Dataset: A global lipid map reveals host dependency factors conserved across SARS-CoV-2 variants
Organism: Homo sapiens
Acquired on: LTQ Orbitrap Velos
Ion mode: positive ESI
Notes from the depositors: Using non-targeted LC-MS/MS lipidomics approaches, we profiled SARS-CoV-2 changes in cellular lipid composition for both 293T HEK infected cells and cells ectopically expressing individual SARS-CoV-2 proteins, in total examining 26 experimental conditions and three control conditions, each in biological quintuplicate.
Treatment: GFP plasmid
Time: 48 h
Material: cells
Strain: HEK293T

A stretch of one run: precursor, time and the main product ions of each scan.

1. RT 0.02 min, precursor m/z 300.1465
- 97.1033 (35);
- 155.1225 (79);
- 212.2119 (119);
- 214.2533 (132);
- 228.2639 (91);
- 240.3036 (53);
- 243.2190 (165);
- 281.2758 (194);
- 283.2984 (1000)

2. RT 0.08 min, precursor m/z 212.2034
- 59.0191 (248);
- 126.1060 (769);
- 136.1232 (689);
- 138.0755 (1000);
- 176.1621 (818);
- 194.0447 (478)

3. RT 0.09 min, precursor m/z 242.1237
- 114.1277 (65);
- 127.0894 (315);
- 142.1875 (127);
- 167.1539 (202);
- 192.1548 (183);
- 200.1530 (204);
- 207.2314 (105);
- 225.2213 (1000)

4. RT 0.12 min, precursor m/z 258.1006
- 100.0059 (17);
- 101.0746 (15);
- 108.1331 (16);
- 140.8559 (15);
- 148.8299 (15);
- 202.2403 (19);
- 239.8299 (17);
- 258.0974 (1000)

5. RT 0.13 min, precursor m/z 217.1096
- 111.0802 (102);
- 155.1911 (504);
- 156.9514 (44);
- 158.2061 (242);
- 173.1755 (1000);
- 189.1912 (94);
- 199.2512 (571);
- 200.0106 (146)

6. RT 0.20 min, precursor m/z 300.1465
- 67.0789 (118);
- 169.0989 (130);
- 173.1759 (105);
- 200.1730 (228);
- 225.2137 (291);
- 229.2140 (33);
- 240.2917 (398);
- 241.2651 (153);
- 257.9228 (67);
- 265.0805 (148);
- 268.3290 (955);
- 269.2359 (1000);
- 281.2686 (66);
- 283.3511 (341)

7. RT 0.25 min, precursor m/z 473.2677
- 133.0289 (83);
- 163.1952 (434);
- 211.0844 (189);
- 246.2548 (562);
- 266.2200 (315);
- 283.7885 (168);
- 307.3694 (245);
- 313.2678 (564);
- 329.2486 (426);
- 330.1472 (247);
- 330.9207 (177);
- 345.1368 (76);
- 355.3394 (394);
- 357.2843 (115);
- 369.2468 (63);
- 371.0623 (237);
- 388.3693 (122);
- 391.1609 (210);
- 399.2952 (390);
- 400.2919 (44);
- 402.0977 (507);
- 413.3094 (124);
- 415.4221 (499);
- 417.3259 (102);
- 455.3626 (1000);
- 456.3397 (35)

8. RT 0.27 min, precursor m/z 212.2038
- 72.0758 (931);
- 86.1185 (1000);
- 124.0679 (97);
- 125.0726 (51);
- 127.1193 (52);
- 135.1367 (155);
- 136.0832 (570);
- 142.1541 (86);
- 152.1188 (680);
- 153.1772 (120);
- 166.1051 (161);
- 178.1013 (189);
- 180.1398 (368);
- 195.2232 (389)

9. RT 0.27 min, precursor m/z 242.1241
- 142.1780 (85);
- 158.1887 (48);
- 165.1404 (135);
- 170.1509 (55);
- 189.1847 (102);
- 207.1651 (205);
- 214.2287 (118);
- 224.2588 (132);
- 225.2743 (1000)

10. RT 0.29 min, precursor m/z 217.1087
- 155.0376 (404);
- 173.1373 (758);
- 176.1772 (82);
- 189.0732 (223);
- 199.1803 (1000)

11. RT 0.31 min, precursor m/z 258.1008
- 93.9858 (16);
- 95.0193 (16);
- 194.8403 (18);
- 258.0974 (1000)

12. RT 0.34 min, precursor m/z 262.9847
- 88.0409 (158);
- 95.0937 (232);
- 105.0283 (571);
- 109.1228 (130);
- 113.1085 (61);
- 123.0833 (44);
- 180.8564 (679);
- 191.1265 (63);
- 205.1307 (99);
- 245.1779 (1000)

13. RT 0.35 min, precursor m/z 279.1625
- 97.0901 (124);
- 109.0966 (145);
- 149.0771 (583);
- 160.8346 (74);
- 164.0561 (65);
- 167.1422 (146);
- 168.1935 (164);
- 183.1840 (306);
- 193.1336 (44);
- 203.8426 (36);
- 205.0875 (1000);
- 209.1825 (65);
- 218.8989 (66);
- 221.0131 (321);
- 234.1097 (129);
- 237.0388 (131);
- 248.7545 (110);
- 261.2852 (772)

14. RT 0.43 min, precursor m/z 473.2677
- 132.9136 (53);
- 149.1821 (126);
- 177.1558 (50);
- 227.1185 (63);
- 288.2257 (302);
- 313.2722 (104);
- 318.0397 (88);
- 325.3930 (207);
- 343.0418 (179);
- 345.0139 (117);
- 357.2824 (109);
- 388.0104 (115);
- 390.9306 (416);
- 413.0436 (319);
- 414.9154 (182);
- 417.4042 (172);
- 429.8638 (118);
- 455.4616 (1000);
- 456.4195 (131)

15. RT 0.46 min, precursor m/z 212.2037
- 120.9928 (79);
- 136.1397 (1000);
- 139.0059 (164);
- 140.1783 (101);
- 141.9704 (133);
- 150.1825 (37);
- 153.1747 (664);
- 155.0792 (59);
- 166.0317 (137);
- 168.9347 (124);
- 179.2062 (295);
- 180.0129 (63);
- 184.2197 (184);
- 194.2400 (345)

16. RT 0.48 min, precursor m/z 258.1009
- 150.8189 (16);
- 222.7441 (18);
- 241.8763 (17);
- 258.0977 (1000)

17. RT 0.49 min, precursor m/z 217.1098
- 111.0134 (43);
- 128.1702 (89);
- 155.1541 (823);
- 158.1754 (243);
- 173.1942 (1000);
- 199.1472 (906)

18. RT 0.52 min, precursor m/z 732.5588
- 184.0484 (1000);
- 386.2814 (64);
- 496.3714 (34);
- 528.4912 (46);
- 547.4123 (57);
- 614.4460 (48);
- 646.4324 (40);
- 650.9476 (78);
- 662.1988 (43);
- 672.9969 (132);
- 673.9469 (51);
- 696.5569 (42);
- 715.4997 (170)

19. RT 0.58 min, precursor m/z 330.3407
- 95.8982 (10);
- 102.1305 (9);
- 104.9119 (8);
- 104.9924 (9);
- 213.8718 (8);
- 261.3190 (8);
- 269.2679 (17);
- 300.7311 (9);
- 313.2451 (8);
- 316.7365 (8);
- 330.3387 (1000)

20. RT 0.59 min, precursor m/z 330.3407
- 143.1386 (43);
- 177.0052 (91);
- 210.2275 (37);
- 238.2496 (31);
- 253.9764 (153);
- 255.0504 (116);
- 269.2622 (1000);
- 272.1609 (211);
- 273.1732 (49);
- 312.2545 (380);
- 313.2786 (252)

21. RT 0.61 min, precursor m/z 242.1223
- 69.0923 (176);
- 170.9919 (156);
- 207.2500 (214);
- 214.2191 (188);
- 224.2343 (1000);
- 225.2291 (329)

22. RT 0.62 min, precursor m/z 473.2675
- 211.1767 (377);
- 255.0717 (231);
- 257.2396 (297);
- 305.2704 (173);
- 328.9959 (153);
- 341.3458 (67);
- 357.1878 (473);
- 357.9715 (94);
- 391.2205 (163);
- 399.3673 (207);
- 400.3356 (243);
- 411.0839 (197);
- 413.3284 (38);
- 429.2420 (293);
- 455.2729 (1000);
- 456.3903 (53);
- 458.5447 (703)

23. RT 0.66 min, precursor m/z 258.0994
- 139.0756 (17);
- 258.0974 (1000)

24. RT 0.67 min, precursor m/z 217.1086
- 111.1224 (88);
- 128.9200 (62);
- 155.0833 (290);
- 159.1585 (61);
- 173.1391 (1000);
- 175.2009 (36);
- 199.1504 (525)

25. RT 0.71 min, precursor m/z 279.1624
- 98.8527 (366);
- 105.9007 (354);
- 125.1370 (348);
- 142.0971 (422);
- 142.8942 (310);
- 149.8538 (354);
- 196.9273 (370);
- 209.7914 (333);
- 220.9722 (1000)

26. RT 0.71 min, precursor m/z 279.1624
- 81.0534 (42);
- 98.0780 (38);
- 137.1628 (143);
- 149.1473 (248);
- 165.0742 (69);
- 205.1280 (1000);
- 220.8181 (126);
- 237.2748 (44);
- 261.2444 (275);
- 262.2684 (90)

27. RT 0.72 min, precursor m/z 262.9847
- 105.0941 (446);
- 109.0723 (731);
- 121.1286 (73);
- 128.9037 (267);
- 164.9264 (119);
- 169.0205 (322);
- 171.1081 (404);
- 176.9630 (201);
- 199.1331 (207);
- 203.0827 (38);
- 217.0541 (55);
- 219.0706 (306);
- 245.1282 (1000);
- 246.1516 (302);
- 246.7658 (143)

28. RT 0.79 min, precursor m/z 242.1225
- 94.0816 (14);
- 133.8899 (12);
- 141.1576 (13);
- 174.8094 (12);
- 207.1392 (25);
- 224.1663 (16);
- 225.0462 (13);
- 229.9334 (14);
- 242.1221 (1000)

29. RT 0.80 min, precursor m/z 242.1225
- 126.1648 (66);
- 140.1375 (36);
- 141.9766 (86);
- 182.1042 (144);
- 184.2388 (83);
- 206.1117 (110);
- 207.0971 (54);
- 224.2570 (715);
- 225.2217 (1000)

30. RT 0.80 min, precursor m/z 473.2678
- 139.0041 (157);
- 209.0276 (532);
- 239.2512 (339);
- 250.0834 (61);
- 251.0178 (188);
- 253.2430 (310);
- 299.1560 (109);
- 314.3517 (484);
- 322.0549 (1000);
- 325.2224 (351);
- 354.0882 (365);
- 385.2126 (189);
- 387.9861 (666);
- 391.2941 (782);
- 391.9686 (371);
- 399.2300 (931);
- 401.1793 (291);
- 401.7831 (636);
- 411.4623 (721);
- 412.7427 (281);
- 413.3443 (559);
- 420.3485 (134);
- 431.2892 (308);
- 456.3469 (125)

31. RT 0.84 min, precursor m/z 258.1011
- 92.0286 (16);
- 99.9844 (18);
- 213.1271 (16);
- 225.0458 (16);
- 258.0975 (1000)

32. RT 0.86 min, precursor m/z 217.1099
- 73.0554 (46);
- 129.0847 (47);
- 147.1047 (62);
- 155.0330 (202);
- 157.1777 (104);
- 173.0693 (1000);
- 199.1421 (594)

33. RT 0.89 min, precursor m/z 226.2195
- 114.1065 (64);
- 148.0945 (94);
- 167.1620 (568);
- 191.1750 (235);
- 193.2447 (63);
- 194.1653 (643);
- 208.2307 (1000)

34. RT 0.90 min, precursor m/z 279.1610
- 181.0965 (78);
- 205.1129 (1000);
- 221.0732 (94);
- 223.1245 (58);
- 243.0858 (76);
- 261.2626 (381)

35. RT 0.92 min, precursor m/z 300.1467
- 71.8948 (47);
- 93.0065 (40);
- 97.0939 (102);
- 179.0179 (109);
- 199.2551 (45);
- 207.2495 (73);
- 212.1701 (98);
- 241.0150 (33);
- 264.1568 (87);
- 268.2791 (1000);
- 282.1790 (968);
- 283.2150 (649)

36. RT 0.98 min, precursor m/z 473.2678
- 197.1572 (35);
- 207.1811 (329);
- 267.3176 (44);
- 325.2545 (483);
- 331.0175 (196);
- 355.0904 (79);
- 357.3140 (366);
- 383.1139 (109);
- 389.0924 (168);
- 391.1391 (565);
- 392.0807 (261);
- 393.3813 (197);
- 397.4317 (1000);
- 403.3906 (90);
- 415.1147 (791);
- 420.4411 (380);
- 431.0431 (417);
- 443.0723 (87);
- 456.4249 (356);
- 457.0648 (156)

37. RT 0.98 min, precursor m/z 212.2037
- 77.0042 (150);
- 99.1325 (32);
- 100.1199 (210);
- 122.1398 (116);
- 136.1663 (1000);
- 140.1378 (256);
- 153.1834 (698);
- 168.1497 (127);
- 177.0197 (278);
- 179.2039 (264);
- 194.1074 (100)

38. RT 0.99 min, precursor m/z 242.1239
- 58.0296 (63);
- 149.1733 (117);
- 168.1203 (135);
- 201.0762 (69);
- 223.2809 (134);
- 224.2823 (1000);
- 225.1674 (853);
- 226.0579 (34)

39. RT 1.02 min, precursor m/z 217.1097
- 129.0836 (112);
- 155.1129 (1000);
- 157.1269 (63);
- 158.1941 (322);
- 173.1499 (743);
- 182.1514 (59);
- 199.2352 (892)

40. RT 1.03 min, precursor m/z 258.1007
- 123.1058 (17);
- 194.8221 (21);
- 238.0151 (18);
- 258.0978 (1000)

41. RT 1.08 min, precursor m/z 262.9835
- 57.0250 (36);
- 105.0683 (333);
- 122.1106 (87);
- 129.0195 (101);
- 165.1516 (411);
- 203.2543 (73);
- 205.0796 (132);
- 206.2188 (221);
- 235.1833 (143);
- 245.3052 (1000)

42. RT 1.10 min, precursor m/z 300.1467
- 81.0509 (50);
- 101.0718 (68);
- 102.0588 (104);
- 115.0889 (31);
- 139.1386 (109);
- 142.1833 (53);
- 188.2229 (129);
- 226.1306 (48);
- 273.2031 (118);
- 282.2837 (1000);
- 283.3358 (931)

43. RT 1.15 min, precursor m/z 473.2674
- 152.9748 (154);
- 187.1023 (911);
- 197.1855 (333);
- 235.1945 (195);
- 259.2440 (105);
- 324.9204 (325);
- 357.3801 (371);
- 366.2262 (77);
- 373.4626 (618);
- 374.6728 (573);
- 385.2611 (382);
- 389.0470 (91);
- 391.1343 (1000);
- 404.9473 (155);
- 429.1917 (266);
- 453.7493 (125);
- 455.5234 (536);
- 456.6678 (114)

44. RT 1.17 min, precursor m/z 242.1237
- 81.0004 (41);
- 102.1032 (46);
- 136.1759 (54);
- 142.1773 (97);
- 151.0269 (60);
- 178.2025 (82);
- 224.1375 (1000);
- 225.1942 (883)

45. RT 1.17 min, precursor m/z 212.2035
- 72.0339 (1000);
- 86.0275 (658);
- 136.1140 (631);
- 140.0804 (113);
- 140.9773 (123);
- 152.1385 (450);
- 153.1320 (384);
- 166.1682 (296);
- 178.1054 (271);
- 179.2155 (669);
- 184.0318 (151);
- 194.2478 (39);
- 195.2403 (702)

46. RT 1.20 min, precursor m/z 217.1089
- 129.1117 (40);
- 143.1903 (71);
- 155.0838 (663);
- 156.8919 (142);
- 158.1051 (31);
- 173.1031 (630);
- 199.1704 (1000);
- 199.7805 (32)

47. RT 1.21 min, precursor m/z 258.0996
- 127.1576 (16);
- 141.9268 (17);
- 152.9646 (15);
- 171.8174 (17);
- 226.2436 (17);
- 258.0973 (1000)

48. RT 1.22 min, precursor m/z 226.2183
- 72.1417 (681);
- 86.1577 (358);
- 87.2504 (127);
- 88.4172 (47);
- 100.1792 (220);
- 136.2103 (701);
- 138.2437 (146);
- 150.2083 (845);
- 154.1967 (326);
- 155.3122 (184);
- 166.2307 (1000);
- 167.2220 (716);
- 181.2373 (309);
- 192.4850 (512);
- 193.2024 (33);
- 194.3179 (426);
- 208.3481 (352);
- 209.3588 (954)

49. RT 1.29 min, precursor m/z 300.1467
- 76.9666 (53);
- 97.0744 (30);
- 150.1482 (36);
- 213.1139 (36);
- 225.2786 (56);
- 240.2515 (60);
- 258.1084 (34);
- 268.3265 (1000);
- 281.2373 (93);
- 283.1071 (404)

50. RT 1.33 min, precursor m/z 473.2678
- 325.1884 (422);
- 340.3069 (100);
- 357.3365 (96);
- 387.0349 (92);
- 387.8298 (340);
- 391.1176 (149);
- 399.2759 (216);
- 404.9933 (74);
- 411.6530 (78);
- 415.0705 (715);
- 415.9881 (141);
- 441.3202 (52);
- 443.9012 (1000);
- 456.4586 (294);
- 461.9675 (697)

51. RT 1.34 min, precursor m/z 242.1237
- 85.0354 (63);
- 129.1171 (227);
- 157.0504 (65);
- 166.1639 (36);
- 200.0828 (182);
- 207.1700 (77);
- 211.1949 (80);
- 224.2105 (626);
- 225.2307 (1000)
